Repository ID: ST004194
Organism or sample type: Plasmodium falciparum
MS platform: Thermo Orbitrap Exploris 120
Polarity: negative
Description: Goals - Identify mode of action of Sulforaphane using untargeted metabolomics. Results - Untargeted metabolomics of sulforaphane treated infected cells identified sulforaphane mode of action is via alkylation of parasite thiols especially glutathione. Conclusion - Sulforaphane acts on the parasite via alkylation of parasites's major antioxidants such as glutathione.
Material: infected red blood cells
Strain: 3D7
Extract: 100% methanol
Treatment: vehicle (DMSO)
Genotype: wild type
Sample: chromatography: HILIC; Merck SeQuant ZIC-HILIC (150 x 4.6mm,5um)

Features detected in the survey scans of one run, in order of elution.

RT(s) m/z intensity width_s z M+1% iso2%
1098 124.040 6.1e4 10 - - -
1099 822.587 2.3e5 85 - - -
1100 383.732 5.8e5 15 - - -
1100 223.798 5.2e5 31 - - -
1100 221.862 2.5e5 16 - - -
1100 218.828 1.5e5 25 - - -
1100 746.563 1.4e5 32 - - -
1100 224.878 1.0e5 10 - - -
1100 677.460 9.5e4 6 - - -
1100 662.417 7.7e4 7 - - -
1100 195.872 7.5e4 11 - - -
1100 371.066 6.7e4 9 - - -
1101 221.800 4.5e5 26 - - -
1101 289.796 1.1e5 17 - - -
1101 225.154 9.8e4 17 - - -
1101 761.480 8.3e4 9 - - -
1101 550.309 8.2e4 10 - - -
1101 122.025 6.1e4 6 - - -
1101 767.543 6.0e4 11 - - -
1102 392.698 3.2e5 14 - - -
1102 225.796 3.0e5 26 - - -
1102 219.864 2.7e5 21 - - -
1102 394.696 2.5e5 14 - - -
1102 474.663 1.7e5 11 - - -
1102 589.328 1.2e5 27 - - -
1102 889.588 1.2e5 10 - - -
1102 699.479 1.1e5 8 - - -
1102 378.728 1.0e5 16 - - -
1102 470.667 1.0e5 10 - - -
1102 461.667 8.7e4 12 - - -
1102 623.333 6.4e4 22 - - -
1102 485.627 6.0e4 15 - - -
1103 374.732 5.1e5 14 - - -
1103 385.731 3.8e5 15 - - -
1103 372.734 3.8e5 13 - - -
1103 591.343 3.6e5 18 1 31 24
1103 376.730 3.3e5 16 - - -
1103 314.729 2.0e5 23 - - -
1103 472.665 1.6e5 12 - - -
1103 387.729 1.3e5 14 - - -
